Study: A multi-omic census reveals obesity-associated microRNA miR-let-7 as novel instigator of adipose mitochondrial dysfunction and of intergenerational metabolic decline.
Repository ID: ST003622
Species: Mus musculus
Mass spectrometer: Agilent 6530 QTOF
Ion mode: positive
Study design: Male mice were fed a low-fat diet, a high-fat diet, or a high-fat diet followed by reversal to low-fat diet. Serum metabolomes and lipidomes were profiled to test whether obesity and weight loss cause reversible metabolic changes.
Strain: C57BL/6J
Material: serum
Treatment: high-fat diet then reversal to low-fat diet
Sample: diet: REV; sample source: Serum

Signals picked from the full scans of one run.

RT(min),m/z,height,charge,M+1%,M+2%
1.42,407.040,7.5e3,-,-,-
1.42,274.093,5.8e3,-,-,-
1.42,139.003,4.8e3,-,-,-
1.42,157.014,4.6e3,-,-,-
1.42,437.975,4.4e3,-,-,-
1.43,312.112,2.7e4,1,13,-
1.43,294.103,4.9e3,-,-,-
1.43,106.086,1.1e4,-,-,-
1.44,236.999,1.9e4,1,9,3
1.44,193.118,4.9e3,1,23,-
1.44,307.025,4.9e3,-,-,-
1.45,290.135,7.7e3,1,20,-
1.45,148.096,4.4e3,-,-,-
1.45,170.079,4.7e3,-,-,-
1.46,129.052,1.0e4,-,-,-
1.46,135.003,8.6e3,-,-,-
1.46,203.053,6.6e3,-,-,-
1.48,385.128,7.1e3,1,19,-
1.48,248.149,3.6e4,1,14,-
1.49,651.111,5.1e3,1,34,22
1.49,613.160,3.9e5,1,26,14
1.49,307.085,3.6e5,2,27,-
1.49,635.141,3.8e4,1,26,22
1.49,484.117,1.0e4,1,24,16
1.49,667.077,6.9e3,1,36,25
1.50,262.129,1.2e4,-,-,-
1.50,126.066,4.6e3,-,-,-
1.51,202.119,7.7e3,-,-,-
1.52,130.050,2.0e5,1,6,-
1.52,153.041,7.4e4,1,7,1
1.52,259.093,1.7e4,1,14,-
1.52,152.032,1.1e4,-,-,-
1.52,84.045,7.3e3,-,-,-
1.53,263.124,5.5e3,-,-,-
1.53,175.022,4.5e3,-,-,-
1.57,114.065,5.5e3,-,-,-
1.58,154.048,7.8e3,-,-,-
1.58,132.073,5.7e3,-,-,-
1.59,388.111,8.5e3,2,35,-
1.61,267.059,8.1e3,1,14,-
1.61,113.035,4.8e4,-,-,-
1.61,245.077,2.2e4,1,13,-
1.61,140.068,5.2e3,1,9,-
1.62,212.053,4.7e3,-,-,-
1.63,248.150,4.6e4,1,13,-
1.63,344.134,7.2e3,1,20,-
1.63,87.045,6.7e3,-,-,-
1.66,361.136,4.3e3,-,-,-
1.66,204.132,2.8e4,1,12,2
1.67,339.156,1.2e5,1,18,3
1.69,261.144,1.6e4,-,-,-
1.70,165.055,1.0e5,1,10,-
1.70,136.076,8.1e4,1,10,-
1.70,182.082,8.4e5,1,10,1
1.70,123.044,2.3e4,1,9,-
1.70,204.063,1.1e4,-,-,-
1.70,119.050,9.3e3,-,-,-
1.70,147.043,6.8e3,-,-,-
1.71,278.125,4.3e3,-,-,-
1.73,248.149,2.4e4,1,15,4
1.75,141.958,8.2e3,-,-,-
1.75,100.076,7.5e3,-,-,-
1.75,182.985,4.6e3,-,-,-
1.77,189.073,5.4e3,-,-,-
1.77,158.003,4.9e3,-,-,-
1.78,143.035,6.4e3,-,-,-
1.81,154.084,5.2e3,-,-,-
1.82,132.102,1.7e6,1,7,1
1.82,86.097,3.6e5,1,5,-
1.82,162.998,8.6e3,-,-,-
1.82,275.008,5.7e3,-,-,-
1.83,101.024,2.5e4,-,-,-
1.83,279.029,8.3e3,1,12,18
1.83,322.108,4.6e3,-,-,-
1.84,213.980,1.5e4,-,-,-
1.84,261.019,5.9e3,-,-,-
1.87,245.161,4.4e3,1,17,-
1.87,339.155,8.5e4,1,19,3
1.87,100.076,7.0e3,-,-,-
1.88,294.155,3.3e4,1,14,3
1.89,276.144,7.5e3,1,16,-
1.91,268.105,3.2e5,1,13,2
1.91,136.062,2.7e4,1,9,-
1.91,290.085,5.3e3,-,-,-
1.92,87.044,1.1e4,-,-,-
1.92,233.061,8.1e3,-,-,-
1.92,149.019,7.0e3,-,-,-
1.98,132.102,2.2e6,1,7,1
1.98,86.097,4.1e5,1,5,-
1.98,154.084,4.6e3,1,13,-
2.05,316.137,4.7e3,1,18,-
2.05,294.155,3.1e4,1,14,-
2.05,276.144,7.5e3,1,15,-
2.09,252.145,4.9e3,-,-,-
2.10,297.071,1.9e4,1,9,-
2.10,275.090,1.8e4,-,-,-
2.10,319.053,9.3e3,-,-,-
2.12,175.047,2.5e4,1,9,-
2.12,306.081,4.3e3,-,-,-
2.13,284.099,1.9e4,1,16,-
2.13,153.065,1.2e4,-,-,-
2.13,152.056,8.5e3,-,-,-
2.15,137.046,8.6e4,1,7,-
2.15,269.088,4.4e4,1,13,3
2.16,291.070,3.4e4,1,13,-
2.16,559.150,2.4e4,1,26,6
2.16,537.168,4.6e3,1,22,-
2.17,307.045,7.8e3,1,13,12
2.21,106.086,6.1e3,-,-,-
2.24,153.066,1.0e4,-,-,-
2.27,218.139,9.9e4,1,11,1
2.28,222.080,5.9e3,1,15,-
2.33,229.155,5.9e3,1,13,-
2.34,348.177,8.5e4,1,18,3
2.40,923.012,1.0e4,-,-,-
2.45,189.103,6.8e3,1,14,-
2.51,294.017,9.1e3,1,7,-
2.52,268.176,6.4e3,1,18,-
2.55,187.058,2.1e4,1,8,-
2.55,182.103,7.4e3,1,14,-
2.55,165.076,9.6e3,1,12,-
2.56,189.053,6.7e3,1,13,12
2.57,151.096,7.1e4,1,8,1
2.57,168.123,2.3e4,1,9,-
2.57,89.060,7.0e3,-,-,-
2.57,173.079,1.4e5,1,7,1
2.58,262.165,7.2e3,1,14,-
2.73,177.102,1.5e5,1,12,1
2.73,353.198,1.1e4,1,26,4
2.73,160.076,1.6e5,1,11,1
2.73,415.119,7.2e3,-,-,-
2.73,125.986,4.5e3,-,-,-
2.74,118.086,8.1e3,-,-,-
2.74,114.066,5.3e3,-,-,-
2.74,102.013,4.4e3,-,-,-
2.85,106.086,4.9e3,-,-,-
2.92,339.155,6.9e3,1,19,-
2.95,122.093,6.0e3,-,-,-
3.03,153.040,5.7e3,-,-,-
3.04,285.082,8.3e3,1,13,-
3.12,189.102,8.7e3,1,17,-
3.13,189.102,9.1e3,1,16,-
3.21,141.958,1.5e4,-,-,-
3.22,922.010,4.7e4,-,-,-
3.25,143.036,8.4e3,-,-,-
3.29,247.129,1.5e4,1,12,3
3.33,158.003,8.2e3,-,-,-
3.34,182.985,8.1e3,-,-,-
3.37,209.092,9.4e3,1,13,-
3.41,279.101,8.6e3,1,13,8
3.43,233.100,5.9e3,1,12,-
3.47,505.224,4.4e3,1,25,-
3.49,121.080,4.5e4,-,-,-
3.49,107.049,9.2e3,1,8,-
3.50,166.087,1.7e6,1,10,1
3.50,120.081,3.5e5,-,-,-
3.50,103.054,2.4e4,1,12,-
3.50,131.049,1.5e4,1,9,-
3.50,77.039,9.6e3,1,10,-
3.50,149.059,9.4e3,1,12,-
3.50,188.068,5.1e3,1,12,-
3.58,406.712,1.1e5,2,47,-
3.58,812.413,2.9e4,1,40,12
3.58,328.139,8.6e3,1,20,-
3.58,834.394,5.6e3,1,46,15
3.58,397.707,5.2e3,2,37,-
3.58,319.116,6.8e4,1,13,3
3.58,341.098,4.3e4,1,12,-
3.58,146.081,3.8e4,1,12,-
3.58,363.079,1.9e4,-,-,-
3.58,76.040,1.5e4,-,-,-
3.59,127.050,1.1e4,-,-,-
3.59,357.067,4.7e3,-,-,-
3.62,296.170,7.1e3,-,-,-
3.63,308.032,6.6e4,1,7,-
3.63,330.015,1.5e4,1,6,-
3.63,198.074,5.7e3,-,-,-
3.67,290.159,5.7e3,-,-,-
3.67,231.084,1.7e4,1,8,-
3.67,312.201,7.1e3,1,13,-
3.67,387.710,5.7e3,2,44,-
3.68,178.122,5.6e3,-,-,-
3.69,311.125,1.2e4,1,19,-
3.70,311.123,1.4e4,1,17,-
3.71,182.079,5.3e3,-,-,-
3.72,201.073,5.3e3,-,-,-
3.75,302.121,1.8e4,1,14,-
3.76,384.115,1.6e4,1,18,4
3.76,191.081,9.4e3,-,-,-
3.77,217.105,4.2e5,1,9,2
3.77,195.123,3.4e5,1,9,1
3.77,212.149,3.6e4,-,-,-
3.77,233.079,1.5e4,1,11,-
3.77,133.086,6.4e3,-,-,-
3.77,89.059,4.6e3,-,-,-
3.79,220.118,4.4e4,1,12,-
3.79,209.102,6.4e4,1,9,-
3.79,242.100,6.8e3,-,-,-
3.79,484.758,4.4e3,-,-,-
3.80,231.084,1.1e5,1,8,-
